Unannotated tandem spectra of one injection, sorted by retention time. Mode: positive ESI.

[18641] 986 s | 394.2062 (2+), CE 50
Mass:
84.0806, 228.4097
rel. int.:
9072, 10000

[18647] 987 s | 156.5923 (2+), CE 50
Mass:
51.5259, 53.6461, 55.8694, 56.0493, 60.0557, 70.0649, 72.0809, 82.0528, 83.0604, 86.1212, 93.0445, 95.0603, 106.7500, 110.0711, 111.0755, 116.0708, 130.0968, 175.1181, 210.9170, 228.4178, 240.9813
rel. int.:
472, 407, 388, 672, 1266, 2939, 502, 726, 1792, 574, 1015, 827, 377, 10000, 674, 544, 505, 846, 390, 2260, 367

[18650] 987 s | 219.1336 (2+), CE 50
Mass:
50.9761, 54.4085, 60.0443, 63.2356, 72.0807, 74.0600, 84.0812, 85.1768, 86.0964, 101.8513, 109.2164, 228.4048
rel. int.:
1776, 2029, 5503, 2080, 2378, 10000, 2676, 1976, 5962, 1840, 1919, 6045

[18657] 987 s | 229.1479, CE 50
Mass:
70.0650, 84.0807
rel. int.:
10000, 385

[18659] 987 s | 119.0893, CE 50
Mass:
42.5737, 45.3514, 56.9307, 73.0843, 73.1688, 83.9259
rel. int.:
6265, 5645, 5649, 10000, 5459, 8091

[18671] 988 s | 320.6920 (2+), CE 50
Mass:
84.0806, 90.1158, 110.0716, 168.2720, 228.4244, 443.8690
rel. int.:
4685, 1497, 5386, 1682, 10000, 1788

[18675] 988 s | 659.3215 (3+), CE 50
Mass:
163.0544, 228.3997, 228.4323, 303.3167, 303.3642, 337.4000
rel. int.:
899, 7344, 10000, 937, 855, 804

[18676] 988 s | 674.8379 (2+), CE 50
Mass:
145.6375, 210.6230, 217.3268, 228.3792, 228.4288, 297.5925, 674.8359, 1193.4796
rel. int.:
3083, 3218, 3347, 3743, 10000, 3186, 4722, 3530

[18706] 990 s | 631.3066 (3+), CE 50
Mass:
156.9907, 228.3999, 228.4319
rel. int.:
2039, 6201, 10000

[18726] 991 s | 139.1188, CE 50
Mass:
50.6455, 55.1545, 85.8276, 92.1099
rel. int.:
9185, 8310, 10000, 9311

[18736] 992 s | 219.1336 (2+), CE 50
Mass:
53.9743, 56.0495, 57.2441, 60.0443, 72.0809, 74.0600, 84.0808, 86.0965, 98.7924, 101.4815, 124.1021, 146.6046, 198.7188, 200.0732, 223.5755, 228.4022, 228.4312, 276.4179, 350.3757
rel. int.:
2184, 3049, 2295, 6377, 3589, 10000, 5708, 6001, 2020, 2151, 2466, 2583, 2213, 1990, 2094, 4475, 5210, 1997, 2222

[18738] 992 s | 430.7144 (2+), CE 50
Mass:
144.1303, 147.1122, 228.4024, 228.4319, 273.6632
rel. int.:
4146, 4556, 10000, 8618, 5293

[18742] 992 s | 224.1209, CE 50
Mass:
56.8848, 58.6196, 60.8301, 69.3923, 84.0807, 86.6180, 110.0715, 136.0757
rel. int.:
4399, 4685, 4150, 4170, 10000, 4097, 3884, 6660

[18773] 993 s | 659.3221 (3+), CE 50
Mass:
150.1059, 204.5112, 228.4172, 419.2960, 578.4170, 587.1915, 588.3123
rel. int.:
640, 544, 10000, 615, 606, 765, 596

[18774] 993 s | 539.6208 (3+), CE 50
Mass:
228.4176, 285.2930, 324.0757, 1478.5785
rel. int.:
10000, 1682, 1443, 1512

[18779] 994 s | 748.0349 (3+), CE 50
Mass:
228.4127, 1913.1073
rel. int.:
10000, 5830

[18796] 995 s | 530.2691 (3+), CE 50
Mass:
184.9813, 228.4178, 249.4057, 674.6929
rel. int.:
2769, 10000, 2830, 2942

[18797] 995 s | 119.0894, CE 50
Mass:
44.6525, 50.1045, 68.7715, 73.0840, 87.2982, 91.0543, 95.5192
rel. int.:
5615, 5986, 5176, 10000, 5166, 5459, 5640

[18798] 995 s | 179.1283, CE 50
Mass:
52.0497, 72.0807, 84.0805, 130.0862
rel. int.:
1216, 1973, 10000, 1482

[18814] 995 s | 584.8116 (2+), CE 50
Mass:
135.2834, 146.3529, 216.4311, 228.4266, 1035.0251
rel. int.:
2056, 1832, 2139, 10000, 2135

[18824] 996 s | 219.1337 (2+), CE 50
Mass:
60.0444, 74.0599, 84.0808, 86.0964, 92.0739, 94.7355, 110.2205, 173.1284, 228.4040, 228.4345, 308.6385
rel. int.:
9014, 10000, 4526, 8135, 2954, 2744, 3130, 4207, 8203, 5903, 3000

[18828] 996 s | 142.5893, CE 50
Mass:
47.1302, 51.2426, 74.2284, 81.2575, 84.0807, 97.8838, 99.1768, 110.0715
rel. int.:
2118, 2042, 2256, 1970, 4458, 2512, 2141, 10000

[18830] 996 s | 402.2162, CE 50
Mass:
57.9683, 84.0807, 129.1022, 400.0447
rel. int.:
3418, 8721, 10000, 3823

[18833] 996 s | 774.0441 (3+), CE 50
Mass:
190.8141, 228.3845, 228.4354, 228.4984, 307.0478, 317.8803, 753.0505, 885.4752
rel. int.:
2598, 7842, 10000, 3464, 2556, 2808, 5679, 3018

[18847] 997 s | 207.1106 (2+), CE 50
Mass:
56.0496, 84.0443, 84.0806, 102.0552, 109.1933, 110.0713, 111.0245, 130.0494, 228.4241
rel. int.:
1338, 5293, 3635, 1261, 1270, 10000, 1349, 1997, 4443

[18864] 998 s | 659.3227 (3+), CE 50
Mass:
161.8137, 164.2747, 228.4171, 530.0322, 562.1552, 911.9404, 1592.6454
rel. int.:
1515, 1753, 10000, 1595, 1772, 2676, 2012

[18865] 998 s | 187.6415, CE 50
Mass:
62.6348, 70.0651, 84.0808, 174.6601
rel. int.:
3289, 6992, 10000, 3308

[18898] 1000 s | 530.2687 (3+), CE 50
Mass:
188.8773, 211.8460, 228.4278, 515.7124, 1217.6528
rel. int.:
2004, 1985, 10000, 2275, 2118

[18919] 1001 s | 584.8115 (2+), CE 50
Mass:
167.4368, 209.6484, 228.3651, 228.3909, 228.3964, 228.4315, 228.4449, 584.8082, 1158.4487
rel. int.:
4761, 4390, 4639, 5171, 7930, 10000, 7725, 5586, 4028

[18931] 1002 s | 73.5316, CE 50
Mass:
44.7230, 46.9782, 56.0494, 56.0576, 57.0334, 59.9805, 70.2490
rel. int.:
778, 1110, 10000, 3589, 4949, 830, 799

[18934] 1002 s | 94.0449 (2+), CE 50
Mass:
48.2765, 50.5158, 53.0187, 59.5211, 59.8786, 62.0237, 62.5244, 71.0290, 71.5297, 73.5318, 82.0138, 82.5369, 94.0450, 100.1284, 159.1106
rel. int.:
416, 1026, 537, 931, 391, 7002, 677, 10000, 1169, 1382, 700, 2534, 584, 400, 380

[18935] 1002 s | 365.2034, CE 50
Mass:
65.1588, 70.0649, 74.3666, 84.0806, 228.4270
rel. int.:
1787, 8799, 1918, 3862, 10000

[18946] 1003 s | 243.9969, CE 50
Mass:
70.0651, 84.0806, 95.0874, 130.1182, 132.1682, 230.2414
rel. int.:
10000, 5684, 3188, 2949, 3354, 3521

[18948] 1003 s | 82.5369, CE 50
Mass:
68.5884, 79.5372
rel. int.:
9609, 10000

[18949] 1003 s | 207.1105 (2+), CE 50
Mass:
84.0442, 84.0810, 110.0715, 125.6185, 213.9993, 228.4174, 278.6227, 386.7180, 413.7326
rel. int.:
5503, 5645, 8882, 2876, 3494, 10000, 3501, 3293, 3977

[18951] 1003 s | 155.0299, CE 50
Mass:
84.0807, 86.0087, 86.0966, 132.0144
rel. int.:
5576, 5400, 10000, 3235

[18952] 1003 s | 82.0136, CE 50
Mass:
49.9363, 63.7172, 79.4290
rel. int.:
9443, 8838, 10000

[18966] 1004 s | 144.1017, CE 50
Mass:
42.0333, 70.0650, 98.0602, 98.0964, 144.1023
rel. int.:
1061, 3027, 3821, 10000, 2400

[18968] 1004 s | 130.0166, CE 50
Mass:
56.0495, 84.0442, 84.0806
rel. int.:
433, 1554, 10000

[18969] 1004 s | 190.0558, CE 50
Mass:
61.9595, 97.0134, 115.0242, 119.0506, 143.0171, 162.0611, 190.0565
rel. int.:
4951, 5620, 10000, 5469, 4919, 4529, 5786

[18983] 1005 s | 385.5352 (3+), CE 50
Mass:
216.1599, 218.4868, 228.4172, 255.4201, 315.9361
rel. int.:
876, 825, 10000, 841, 767

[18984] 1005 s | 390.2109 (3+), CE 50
Mass:
123.2742, 139.6236, 228.4261
rel. int.:
3650, 3511, 10000

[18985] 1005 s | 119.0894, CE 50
Mass:
71.6576, 103.0545
rel. int.:
9775, 10000

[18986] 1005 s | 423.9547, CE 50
Mass:
56.7709, 58.3742, 79.8108, 182.0458, 206.8577, 228.4098, 228.4408
rel. int.:
612, 624, 671, 578, 643, 10000, 1093

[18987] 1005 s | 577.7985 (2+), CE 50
Mass:
213.3970, 215.1414, 228.3834, 228.4016, 228.4523, 228.4721, 472.0017
rel. int.:
7139, 5308, 10000, 8579, 8154, 5029, 5806

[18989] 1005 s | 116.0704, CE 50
Mass:
70.0650, 116.0704
rel. int.:
10000, 1918

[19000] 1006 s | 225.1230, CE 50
Mass:
58.0652, 84.0444, 86.0962, 98.0605, 99.9786, 111.0552, 112.9148, 168.0678, 201.9741, 219.9844, 225.1256
rel. int.:
10000, 9121, 9858, 3442, 3242, 4207, 2964, 7314, 3914, 7651, 5029

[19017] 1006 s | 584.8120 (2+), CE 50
Mass:
122.0362, 124.2587, 148.3190, 228.4177, 429.8990, 681.6081
rel. int.:
1488, 1475, 1692, 10000, 1455, 1733

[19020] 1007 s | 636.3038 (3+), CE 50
Mass:
228.4119, 239.2634, 429.6822, 940.9995, 1630.4045
rel. int.:
10000, 4463, 4490, 4670, 4438

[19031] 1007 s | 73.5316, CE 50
Mass:
54.9892, 56.0494, 56.0574, 57.0332, 58.0603
rel. int.:
916, 10000, 5225, 4883, 1272

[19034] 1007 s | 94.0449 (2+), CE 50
Mass:
43.1038, 50.2119, 50.5158, 53.4036, 59.5210, 62.0237, 62.5239, 67.0220, 71.0290, 71.5295, 73.5317, 82.0138, 82.5371, 92.0950, 117.6498, 134.6380
rel. int.:
479, 423, 1208, 473, 810, 5269, 1014, 615, 10000, 1278, 1288, 853, 1780, 496, 442, 480

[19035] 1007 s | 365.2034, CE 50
Mass:
70.0650, 201.7318, 218.7309, 228.3943, 228.4176, 239.6985, 244.7426
rel. int.:
5742, 2002, 2065, 1982, 10000, 1951, 2245

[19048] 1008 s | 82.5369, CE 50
Mass:
44.0837
rel. int.:
10000

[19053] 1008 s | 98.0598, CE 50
Mass:
70.0651, 98.0603
rel. int.:
10000, 5420

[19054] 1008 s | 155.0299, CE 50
Mass:
84.0807, 86.0964, 94.9377
rel. int.:
7109, 10000, 5293

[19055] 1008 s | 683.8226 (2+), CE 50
Mass:
159.3516, 228.4081, 478.8497, 517.4574, 1150.1781
rel. int.:
1586, 10000, 1571, 1827, 1881

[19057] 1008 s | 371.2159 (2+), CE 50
Mass:
80.3860, 84.0807, 94.1447, 110.0709, 123.9795, 129.1031, 165.2655, 210.3076, 228.3787, 400.3096, 531.2118
rel. int.:
4604, 8955, 4604, 10000, 4883, 5859, 4583, 6113, 5122, 5488, 5327

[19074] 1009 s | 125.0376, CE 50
Mass:
42.9848, 84.0113, 102.0215
rel. int.:
10000, 9404, 7485

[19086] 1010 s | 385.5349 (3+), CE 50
Mass:
154.3649, 228.4170, 276.6633, 277.9298, 401.0706, 437.1102
rel. int.:
869, 10000, 929, 730, 913, 849

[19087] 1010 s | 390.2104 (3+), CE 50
Mass:
133.9007, 184.9828, 210.7471, 228.4030, 228.4347, 408.1514
rel. int.:
2371, 1887, 2340, 10000, 5981, 2374

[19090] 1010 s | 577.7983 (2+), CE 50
Mass:
120.1855, 129.1024, 132.3394, 171.4660, 228.4102, 346.0782, 474.7737, 478.4953, 598.6346, 635.0061
rel. int.:
1232, 2051, 1584, 1403, 10000, 1571, 1505, 1442, 1525, 1487

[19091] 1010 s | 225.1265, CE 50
Mass:
58.0651, 75.0469, 84.0441, 86.0967, 111.0558, 168.0687, 188.7812, 216.0499, 219.9845, 225.1258
rel. int.:
10000, 3093, 5781, 5820, 3103, 7671, 2688, 2563, 3337, 5244

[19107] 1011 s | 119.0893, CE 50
Mass:
54.5634, 64.8285, 73.0841, 102.8081, 103.0544
rel. int.:
6196, 5752, 10000, 6318, 7935

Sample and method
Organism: Escherichia coli
MS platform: Thermo Orbitrap Exploris 240
This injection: time: 4 h; dose: 4x MIC; material: culture supernatant; strain: clinical isolate
Project: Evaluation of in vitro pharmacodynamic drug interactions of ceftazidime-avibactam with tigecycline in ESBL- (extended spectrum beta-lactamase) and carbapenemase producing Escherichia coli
